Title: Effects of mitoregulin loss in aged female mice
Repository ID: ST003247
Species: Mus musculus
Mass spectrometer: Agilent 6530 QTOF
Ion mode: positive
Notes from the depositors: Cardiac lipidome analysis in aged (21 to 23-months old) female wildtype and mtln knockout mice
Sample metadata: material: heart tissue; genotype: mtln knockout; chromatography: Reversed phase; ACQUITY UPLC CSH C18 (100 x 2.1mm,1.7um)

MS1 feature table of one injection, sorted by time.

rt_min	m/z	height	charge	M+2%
12.67	1499.994	5.2e3	1	79
12.67	986.812	2.6e3	1	-
12.68	936.783	9.9e3	1	-
12.68	1000.829	8.9e3	-	-
12.68	197.080	7.8e3	1	-
12.68	1026.847	5.9e3	1	-
12.68	1200.894	3.1e3	1	39
12.69	908.750	7.8e3	1	-
12.69	902.656	5.8e3	1	-
12.70	740.675	2.3e3	1	-
12.70	1226.909	2.1e3	1	39
12.71	1520.038	9.6e3	1	-
12.72	956.772	3.6e3	1	-
12.74	766.693	5.7e3	1	-
12.75	1038.851	1.4e4	1	-
12.75	1066.877	5.3e3	1	28
12.75	1017.725	4.3e3	1	-
12.75	982.793	3.3e3	1	-
12.75	1024.830	2.1e3	1	-
12.75	836.770	2.0e3	1	32
12.76	974.736	2.2e4	-	-
12.76	1052.864	1.2e4	1	-
12.76	989.702	1.0e4	1	-
12.76	1078.879	5.8e3	1	-
12.76	1046.822	4.4e3	1	35
12.76	1050.848	2.0e3	-	-
12.78	1040.859	1.3e4	-	-
12.78	991.713	1.1e4	1	29
12.78	768.669	1.1e4	1	18
12.78	1054.878	1.0e4	1	-
12.78	1015.717	8.9e3	1	-
12.78	1064.864	8.7e3	1	-
12.78	856.736	5.2e3	1	23
12.80	999.734	2.4e4	-	-
12.80	899.701	1.3e4	-	-
12.80	991.702	1.1e4	1	-
12.80	915.674	5.2e3	1	-
12.80	1545.038	4.5e3	1	47
12.81	224.127	3.9e3	-	-
12.82	317.143	1.4e4	-	-
12.82	862.780	1.0e4	1	22
12.82	303.127	9.9e3	-	-
12.82	647.456	9.7e3	-	-
12.82	876.790	7.5e3	1	24
12.82	797.655	7.4e3	1	16
12.82	764.569	6.6e3	-	-
12.82	331.158	6.3e3	-	-
12.82	1056.851	3.9e3	-	-
12.82	813.639	3.1e3	1	26
12.82	751.554	3.1e3	1	-
12.84	823.672	1.4e4	1	18
12.84	839.647	4.2e3	1	28
12.84	911.710	2.8e3	-	-
12.84	305.155	1.8e3	-	-
12.85	906.748	1.2e4	1	-
12.85	261.129	5.7e3	-	-
12.85	1056.835	3.5e3	1	34
12.85	391.280	2.8e3	-	-
12.87	888.794	1.9e4	1	23
12.87	902.810	1.3e4	1	24
12.87	478.389	2.8e3	-	-
12.89	941.693	1.8e4	1	32
12.89	937.730	2.4e3	-	-
12.90	932.766	1.7e4	1	-
12.90	1002.834	1.1e4	1	-
12.90	977.817	4.2e3	-	-
12.90	935.769	2.5e3	-	-
12.90	807.568	1.9e3	-	-
12.93	834.596	3.3e3	-	-
12.94	978.838	8.9e3	-	-
12.94	938.777	4.1e3	-	-
12.94	917.810	3.6e3	-	-
12.94	913.764	2.5e3	-	-
12.95	865.666	9.6e3	1	26
12.96	1445.012	1.1e4	1	-
12.96	1066.875	8.8e3	1	35
12.96	1014.843	8.5e3	1	-
12.96	992.716	5.5e3	-	-
12.96	958.786	4.9e3	-	-
12.96	705.581	4.6e3	1	21
12.96	1427.989	2.7e3	1	42
12.96	857.742	2.6e3	-	-
12.96	1019.725	2.2e3	-	-
12.96	985.800	1.9e3	-	-
12.97	959.774	4.4e3	1	-
12.99	975.744	2.4e4	-	-
12.99	770.704	2.3e4	1	20
12.99	1040.859	1.7e4	1	61
12.99	1454.003	1.5e4	1	41
12.99	1001.751	1.5e4	-	-
12.99	1054.874	1.2e4	1	54
12.99	977.748	1.1e4	-	-
12.99	784.720	1.1e4	1	19
12.99	892.689	9.0e3	-	-
12.99	1080.884	6.8e3	1	34
12.99	1476.980	5.7e3	1	-
12.99	965.690	4.2e3	-	-
12.99	683.599	3.8e3	1	19
12.99	878.723	2.4e3	-	-
12.99	756.685	2.3e3	-	-
12.99	1027.834	1.8e3	-	-
13.00	770.696	2.4e4	1	19
13.00	891.673	1.6e4	-	-
13.00	771.698	1.3e4	1	10
13.00	785.714	5.9e3	1	-
13.00	993.713	4.3e3	-	-
13.00	1475.022	3.2e3	-	-
13.01	1022.806	8.4e3	1	44
13.01	750.550	4.9e3	-	-
13.03	938.809	1.4e4	1	-
13.03	283.175	4.8e3	-	-
13.03	1500.034	3.4e3	-	-
13.03	920.196	2.4e3	-	-
13.04	1480.013	4.5e3	1	49
13.06	964.827	2.3e4	1	-
13.06	1497.041	2.1e4	1	-
13.06	904.746	7.3e3	-	-
13.06	874.762	4.8e3	-	-
13.06	256.176	4.1e3	-	-
13.06	915.681	2.9e3	-	-
13.06	356.350	2.0e3	-	-
13.07	978.842	2.8e4	1	-
13.07	239.149	1.4e4	-	-
13.07	778.606	7.0e3	2	-
13.07	879.742	2.6e3	-	-
13.07	899.422	2.5e3	-	-
13.07	1501.996	2.0e3	1	-
13.07	986.699	1.8e3	1	-
13.08	937.786	3.6e3	-	-
13.08	886.753	2.9e3	-	-
13.08	1064.790	2.5e3	1	-
13.08	358.366	1.8e3	-	-
13.09	937.795	3.6e3	-	-
13.12	806.720	5.4e3	1	22
13.12	217.104	4.9e3	-	-
13.13	1273.017	5.8e3	1	35
13.13	240.152	2.1e3	-	-
13.14	637.016	1.3e4	2	-
13.14	369.351	2.1e3	-	-
13.15	941.696	2.3e4	1	-
13.15	934.779	2.0e4	-	-
13.15	976.825	1.8e4	1	-
13.15	688.600	5.4e3	1	16
13.15	962.802	3.6e3	1	-
13.16	1002.841	1.9e4	1	-
13.16	832.735	1.1e4	1	20
13.16	988.817	2.8e3	-	-
13.17	1028.857	6.3e3	1	-
13.17	1228.917	2.9e3	1	40
13.19	300.200	6.8e3	-	-
13.19	1001.815	4.7e3	-	-
13.19	1068.886	4.2e3	1	45
13.19	1048.833	2.0e3	1	-
13.20	1082.902	3.2e3	1	37
13.20	1019.723	3.0e3	1	-
13.20	1009.869	2.3e3	-	-
13.21	866.735	4.8e3	1	-
13.22	928.770	2.2e4	-	-
13.23	989.845	2.7e4	-	-
13.23	764.571	6.2e3	-	-
13.23	943.837	5.9e3	-	-
13.23	680.482	2.6e3	-	-
13.23	915.814	2.4e3	-	-
13.23	1010.845	2.0e3	-	-
13.25	929.790	8.8e3	-	-
13.26	495.429	1.5e4	2	-
13.26	224.128	3.4e3	-	-
13.26	239.220	2.6e3	-	-
13.26	958.786	2.3e3	1	-
13.27	977.760	2.0e4	-	-
13.27	317.144	1.3e4	1	-
13.27	1042.875	1.2e4	1	-
13.27	1056.890	8.9e3	1	-
13.27	993.729	7.2e3	1	-
13.27	331.159	6.1e3	1	-
13.27	863.709	5.7e3	-	-
13.27	225.208	3.5e3	-	-
13.27	984.798	3.3e3	1	-
13.27	391.282	2.9e3	-	-
13.27	892.705	2.0e3	-	-
13.28	889.724	1.0e4	-	-
13.28	969.861	8.8e3	-	-
13.28	261.130	6.1e3	1	-
13.28	548.499	3.2e3	1	-
13.28	211.192	2.3e3	-	-
13.28	663.451	1.9e3	-	-
13.31	768.703	1.3e4	1	17
13.31	839.782	2.6e3	1	-
13.31	853.789	2.1e3	1	-
13.32	882.749	1.2e4	1	-
13.32	969.846	8.2e3	-	-
13.32	1022.815	7.6e3	1	-
13.32	918.699	4.1e3	-	-
13.32	1066.872	3.9e3	1	-
13.32	799.673	3.9e3	1	18
13.33	943.708	2.7e4	1	30
13.33	864.795	1.4e4	1	23
13.33	878.808	9.5e3	1	25
13.33	1447.022	8.3e3	1	42
13.33	647.454	7.1e3	-	-
